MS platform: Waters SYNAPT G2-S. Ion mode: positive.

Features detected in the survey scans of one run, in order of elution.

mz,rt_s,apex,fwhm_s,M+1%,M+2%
349.329,62,9.4e2,16,-,-
801.243,62,9.3e2,16,-,-
763.223,66,1.5e3,33,-,-
167.093,66,1.5e3,21,-,-
803.636,66,8.5e2,24,-,-
786.597,69,2.0e3,29,-,-
118.065,83,2.0e3,33,-,-
459.273,83,1.3e3,59,-,-
652.410,87,1.3e3,30,-,-
212.165,87,1.2e3,71,-,-
120.982,95,1.7e3,74,-,-
631.112,95,1.5e3,16,-,-
242.283,95,1.4e3,25,-,-
782.147,95,1.4e3,29,-,-
509.358,95,1.3e3,33,-,-
577.517,99,9.6e2,192,-,-
275.249,104,1.8e3,22,-,-
787.610,104,1.7e3,59,-,-
523.598,104,9.5e2,34,-,-
283.262,108,1.2e3,291,-,-
603.531,108,1.1e3,37,-,-
252.170,108,9.5e2,141,-,-
252.206,108,7.7e2,29,-,-
429.317,108,6.9e2,41,-,-
717.518,108,6.5e2,29,-,-
280.191,113,2.3e3,12,-,-
177.112,113,1.8e3,14,-,-
136.062,113,1.8e3,29,-,-
275.175,113,1.4e3,71,-,-
136.940,113,1.2e3,33,-,-
167.154,113,1.1e3,29,-,-
129.139,116,1.9e3,43,-,-
277.248,116,1.6e3,74,-,-
226.143,116,1.6e3,26,-,-
222.170,116,1.4e3,74,-,-
180.138,116,1.3e3,54,-,-
230.186,116,1.3e3,75,-,-
190.144,116,1.1e3,16,-,-
250.191,116,9.5e2,38,-,-
333.274,121,1.9e3,42,-,-
224.128,121,1.5e3,58,-,-
846.698,121,1.4e3,105,-,-
176.128,121,1.3e3,258,-,-
314.185,121,1.1e3,41,-,-
194.117,121,9.4e2,154,-,-
827.642,121,9.0e2,26,-,-
119.088,121,7.7e2,67,-,-
323.196,125,2.0e3,38,-,-
268.104,125,1.4e3,17,-,-
188.176,125,9.6e2,50,-,-
271.202,125,9.6e2,21,-,-
146.096,125,9.1e2,34,-,-
552.504,125,7.3e2,62,-,-
696.359,128,1.2e3,21,-,-
746.553,128,8.1e2,33,-,-
841.661,133,1.9e3,50,-,-
164.128,133,1.3e3,63,-,-
457.301,133,9.2e2,58,-,-
847.699,133,7.5e2,117,-,-
584.469,133,6.1e2,41,-,-
628.497,133,5.1e2,41,-,-
170.129,137,1.2e3,191,-,-
397.173,137,1.2e3,29,-,-
750.521,137,7.9e2,29,-,-
734.532,137,6.8e2,33,-,-
272.943,142,2.1e3,17,-,-
608.383,142,1.0e3,29,-,-
846.707,142,7.1e2,26,-,-
393.207,142,6.8e2,22,-,-
811.593,142,6.5e2,29,-,-
365.277,145,2.4e3,34,-,-
415.259,145,2.0e3,34,-,-
600.465,145,1.2e3,50,-,-
839.639,145,9.4e2,41,-,-
129.102,145,8.5e2,117,-,-
748.543,145,8.3e2,55,-,-
145.086,145,7.9e2,38,-,-
261.195,145,7.3e2,132,-,-
802.245,145,6.0e2,75,-,-
533.315,150,1.8e3,24,-,-
577.340,150,9.8e2,29,-,-
799.620,150,7.1e2,26,-,-
638.393,154,2.5e3,26,-,-
547.338,154,2.0e3,21,-,-
599.321,154,1.7e3,21,-,-
831.665,154,1.4e3,38,83,-
591.374,154,1.2e3,38,-,-
818.676,154,1.1e3,46,-,-
790.634,154,1.1e3,180,-,-
208.153,154,9.9e2,26,-,-
644.490,154,9.7e2,34,-,-
206.118,154,9.7e2,38,-,-
184.181,154,9.5e2,38,-,-
839.653,154,8.9e2,38,-,-
275.048,154,8.9e2,17,-,-
635.410,154,8.1e2,62,-,-
717.516,154,6.0e2,21,-,-
157.097,157,2.3e3,46,-,-
688.188,157,1.7e3,26,-,-
301.285,157,1.7e3,29,-,-
703.350,157,1.6e3,24,-,-
247.115,157,9.1e2,21,-,-
621.387,157,8.9e2,29,-,-
837.602,157,7.0e2,38,-,-
151.097,157,6.8e2,43,-,-
111.092,162,1.4e3,179,-,-
760.576,162,8.9e2,67,-,-
768.702,162,6.7e2,29,-,-
487.503,166,1.6e3,58,-,-
383.270,166,7.6e2,33,-,-
177.127,166,7.1e2,38,-,-
708.127,166,7.1e2,53,-,-
816.652,171,1.4e3,92,-,-
808.734,171,9.2e2,149,-,-
280.191,171,9.1e2,38,-,-
167.154,171,7.9e2,41,-,-
100.112,174,2.1e3,67,-,-
575.498,174,9.2e2,75,-,-
479.273,174,8.0e2,43,-,-
238.180,174,6.9e2,113,-,-
367.153,174,6.7e2,21,-,-
838.234,174,6.5e2,34,-,-
307.130,174,5.1e2,34,-,-
800.245,179,1.7e3,125,-,-
801.242,179,1.4e3,237,-,-
787.622,179,8.2e2,50,-,-
244.787,179,7.8e2,108,-,-
600.468,179,7.8e2,41,-,-
415.247,179,7.6e2,29,-,-
498.236,179,7.1e2,38,-,-
419.314,179,5.7e2,16,-,-
740.467,179,5.3e2,38,-,-
132.102,183,1.7e3,17,-,-
289.139,183,1.1e3,72,-,-
320.716,183,1.0e3,125,-,-
336.689,183,9.8e2,88,-,-
178.122,183,8.2e2,75,-,-
320.294,183,7.5e2,43,-,-
322.713,183,7.1e2,38,-,-
450.172,183,7.0e2,41,-,-
283.048,183,6.7e2,79,-,-
342.018,183,6.3e2,71,-,-
318.719,183,6.0e2,24,-,-
848.766,187,9.9e2,245,-,-
790.596,187,9.1e2,29,-,-
246.784,187,7.4e2,91,-,-
796.724,187,7.4e2,55,-,-
678.472,187,7.2e2,62,-,-
665.459,187,7.1e2,29,-,-
357.067,192,9.9e2,229,-,-
669.619,192,7.5e2,88,-,-
221.084,192,7.1e2,175,-,-
212.128,192,6.9e2,91,-,-
495.599,192,6.6e2,21,-,-
468.578,192,5.8e2,33,-,-
803.647,195,2.1e3,159,-,-
829.662,195,2.0e3,150,38,-
813.627,195,1.5e3,113,-,-
210.185,195,1.1e3,241,-,-
776.575,195,9.9e2,88,-,-
731.526,195,9.0e2,41,-,-
717.510,195,8.7e2,45,-,-
327.077,195,8.6e2,207,-,-
287.779,195,8.3e2,100,-,-
186.185,195,7.7e2,175,-,-
393.209,195,7.3e2,38,-,-
389.192,195,7.2e2,34,-,-
785.599,195,7.0e2,46,-,-
105.033,195,5.9e2,41,-,-
170.136,200,1.5e3,183,-,-
796.734,200,1.2e3,151,-,-
732.539,200,1.1e3,66,-,-
693.453,200,9.8e2,58,-,-
156.042,200,9.7e2,129,-,-
719.522,200,8.6e2,38,-,-
226.144,200,8.0e2,63,-,-
289.776,200,8.0e2,101,-,-
828.646,200,7.8e2,51,-,-
459.275,200,7.7e2,43,-,-
748.551,200,7.6e2,29,-,-
175.145,200,5.8e2,70,-,-
142.035,204,1.5e3,120,-,-
710.203,204,1.3e3,249,-,-
240.866,204,1.2e3,100,-,-
209.009,204,8.7e2,139,-,-
789.609,204,8.1e2,54,-,-
834.750,204,7.5e2,50,-,-
193.035,204,7.5e2,36,-,-
277.189,204,7.1e2,21,-,-
773.569,204,6.6e2,46,-,-
365.105,204,6.2e2,55,-,-
614.178,209,2.4e3,146,-,-
603.530,209,1.1e3,200,-,-
282.051,209,1.0e3,159,-,-
822.755,209,9.9e2,58,-,-
158.012,209,9.5e2,62,-,-
233.163,209,9.4e2,132,-,-
399.357,209,9.2e2,178,-,-
141.913,209,9.1e2,117,-,-
836.766,209,9.0e2,72,-,-
313.321,209,8.5e2,29,-,-
215.845,209,7.8e2,33,-,-
633.109,209,7.2e2,71,-,-
473.323,209,7.0e2,63,-,-
225.197,209,6.9e2,132,-,-
590.420,209,6.5e2,38,-,-
135.121,209,5.6e2,58,-,-
680.477,209,5.4e2,29,-,-
789.628,212,1.8e3,92,-,-
708.127,212,1.4e3,76,-,-
162.900,212,9.2e2,74,-,-
166.159,212,9.0e2,96,-,-
430.087,212,9.0e2,192,-,-
314.798,212,8.9e2,58,-,-
256.263,212,8.7e2,275,-,-
611.352,212,8.7e2,180,-,-
734.534,212,8.3e2,134,-,-
136.062,212,8.1e2,66,-,-
322.134,212,8.0e2,88,-,-
438.316,212,7.7e2,38,-,-
195.122,212,7.6e2,41,-,-
811.585,212,7.4e2,63,-,-
747.554,212,6.7e2,41,-,-
213.847,216,1.5e3,117,-,-
459.306,216,1.0e3,182,-,-
814.635,216,1.0e3,163,-,-
549.485,216,8.9e2,312,-,-
761.591,216,8.7e2,46,-,-
820.735,216,8.7e2,132,-,-
381.078,216,8.5e2,63,-,-
380.294,216,8.5e2,88,-,-
347.735,216,8.1e2,74,-,-
104.071,216,8.1e2,154,-,-
269.266,216,7.6e2,46,-,-
416.035,216,7.0e2,26,-,-
828.655,216,7.0e2,29,-,-
431.086,216,6.7e2,38,-,-
658.508,216,6.6e2,46,-,-
635.493,216,6.2e2,46,-,-
703.501,216,5.2e2,24,-,-
315.252,221,2.0e3,101,-,-
731.132,221,1.6e3,66,-,-
519.137,221,1.2e3,146,47,-
511.270,221,1.0e3,21,-,-
614.479,221,7.4e2,55,-,-
635.412,221,7.2e2,29,-,-
414.269,221,7.2e2,34,-,-
753.237,221,7.1e2,100,-,-
356.070,224,1.7e3,158,-,-
631.111,224,1.4e3,122,-,-
837.608,224,1.1e3,117,-,-
343.073,224,1.0e3,153,-,-
761.389,224,8.8e2,161,-,-
547.362,224,8.3e2,55,-,-
733.532,224,8.3e2,63,-,-
564.359,224,7.7e2,29,-,-
126.022,224,6.1e2,129,-,-
348.156,224,6.0e2,34,-,-
185.117,229,1.8e3,125,-,-
786.594,229,1.5e3,137,-,-
788.598,229,1.3e3,67,-,-
696.647,229,9.3e2,204,-,-
371.102,229,9.0e2,170,-,-
685.437,229,9.0e2,33,-,-
405.223,229,8.7e2,76,-,-
318.718,229,8.6e2,38,-,-
121.102,229,8.6e2,120,-,-
223.216,229,8.1e2,262,-,-
331.150,229,7.7e2,46,-,-
372.061,229,6.9e2,91,-,-
605.403,229,6.9e2,62,-,-
747.565,229,6.7e2,46,-,-
764.216,229,6.4e2,96,-,-
454.604,229,5.7e2,33,-,-
359.239,233,1.5e3,120,-,-
810.749,233,1.2e3,133,-,-
813.604,233,1.1e3,124,-,-
246.126,233,9.5e2,250,-,-
459.273,233,8.7e2,43,-,-
423.161,233,8.3e2,125,-,-
706.496,233,7.3e2,88,-,-
479.625,233,7.1e2,96,-,-
118.065,233,7.0e2,58,-,-
149.059,233,6.9e2,83,-,-
206.117,233,6.8e2,113,-,-
369.350,233,5.8e2,79,-,-
468.579,233,5.6e2,24,-,-
354.283,238,2.2e3,117,-,-
415.035,238,1.5e3,249,-,-
103.075,238,8.9e2,168,-,-
832.673,238,8.9e2,24,80,-
311.294,238,8.2e2,108,-,-
340.392,238,7.9e2,116,-,-
224.128,238,7.8e2,58,-,-
468.384,238,6.7e2,50,-,-
182.173,238,6.1e2,38,-,-
763.211,241,1.5e3,17,-,-
831.692,241,1.1e3,29,-,-
703.413,241,1.0e3,139,-,-
806.718,241,8.8e2,38,-,-
275.174,241,7.8e2,33,-,-
450.172,241,6.7e2,33,-,-
105.954,241,6.7e2,38,-,-
485.358,241,6.5e2,50,-,-
696.643,241,6.3e2,29,-,-
709.126,241,6.3e2,34,-,-
782.147,245,1.5e3,91,-,-
122.081,245,1.4e3,221,-,-
376.216,245,1.0e3,166,-,-
415.251,245,9.7e2,84,-,-
567.327,245,9.7e2,96,-,-
210.158,245,9.4e2,55,-,-
665.420,245,8.6e2,75,-,-
802.635,245,8.4e2,125,-,-
437.233,245,6.7e2,29,-,-
345.166,245,6.4e2,96,-,-
239.148,245,6.0e2,50,-,-
326.965,245,5.8e2,41,-,-
315.176,245,5.7e2,45,-,-
146.165,245,5.0e2,45,-,-
302.196,250,1.6e3,67,-,-
787.593,250,1.5e3,109,-,-
503.105,250,1.5e3,104,-,-
830.669,250,1.4e3,187,-,-
307.043,250,1.2e3,130,-,-
773.579,250,1.0e3,140,-,-
193.145,250,8.9e2,117,-,-
705.490,250,8.3e2,101,-,-
509.454,250,7.4e2,74,-,-
158.012,250,7.0e2,41,-,-
452.606,250,6.3e2,29,-,-
163.076,250,5.5e2,26,-,-
413.264,254,1.7e3,241,-,-
338.238,254,8.7e2,100,-,-
262.757,254,6.9e2,100,-,-
298.346,254,6.7e2,76,-,-
753.472,254,6.6e2,104,-,-
763.219,259,1.8e3,29,-,-
237.233,259,1.5e3,166,-,-
827.642,259,1.3e3,117,-,-
441.296,259,1.3e3,141,-,-
489.320,259,9.6e2,38,-,-
367.153,259,9.4e2,84,-,-
523.599,259,9.1e2,187,-,-
504.106,259,8.2e2,153,-,-
839.635,259,7.9e2,50,-,-
679.445,259,7.6e2,29,-,-
693.451,259,7.6e2,75,-,-
381.078,259,6.7e2,70,-,-
149.096,259,6.6e2,29,-,-
389.397,259,6.0e2,29,-,-
789.628,262,1.5e3,36,-,-
228.232,262,1.5e3,134,-,-
665.455,262,1.1e3,195,-,-
607.387,262,1.0e3,312,-,-
355.286,262,8.8e2,108,-,-
121.040,262,8.5e2,36,-,-
268.299,262,8.3e2,224,-,-
516.540,262,8.1e2,125,-,-
819.666,262,7.6e2,159,-,-
761.608,262,7.2e2,33,-,-
266.195,262,7.1e2,33,-,-
125.107,262,6.8e2,24,-,-
740.464,262,5.2e2,38,-,-
723.509,267,2.0e3,79,-,-
787.602,267,1.6e3,29,-,-
137.046,267,1.5e3,43,-,-
640.585,267,1.2e3,283,-,-
369.427,267,1.1e3,271,-,-
649.424,267,8.3e2,192,-,-
195.122,267,7.5e2,46,-,-
733.542,267,7.1e2,91,-,-
193.170,267,6.5e2,29,-,-
782.720,267,6.3e2,51,-,-
644.492,267,6.1e2,53,-,-
815.617,267,6.0e2,33,-,-
139.112,271,1.1e3,137,-,-
822.751,271,1.1e3,87,-,-
428.371,271,8.8e2,217,-,-
816.631,271,8.3e2,62,-,-
431.391,271,7.7e2,154,-,-
376.356,274,1.3e3,178,-,-
175.133,274,1.2e3,159,-,-
608.387,274,1.1e3,130,-,-
479.275,274,8.9e2,150,-,-
600.465,274,8.5e2,67,-,-
768.702,274,6.6e2,101,-,-
705.507,274,6.5e2,45,-,-
540.445,274,6.4e2,21,-,-
542.263,274,6.1e2,58,-,-
776.620,274,6.0e2,26,-,-
669.619,279,1.0e3,108,-,-
748.543,279,8.7e2,67,-,-
570.594,279,7.0e2,51,-,-
672.528,279,6.6e2,29,-,-
802.238,279,6.5e2,46,-,-
236.164,279,5.6e2,29,-,-
840.655,279,5.1e2,43,-,-
786.603,283,1.5e3,67,-,-
813.637,283,1.4e3,113,-,-
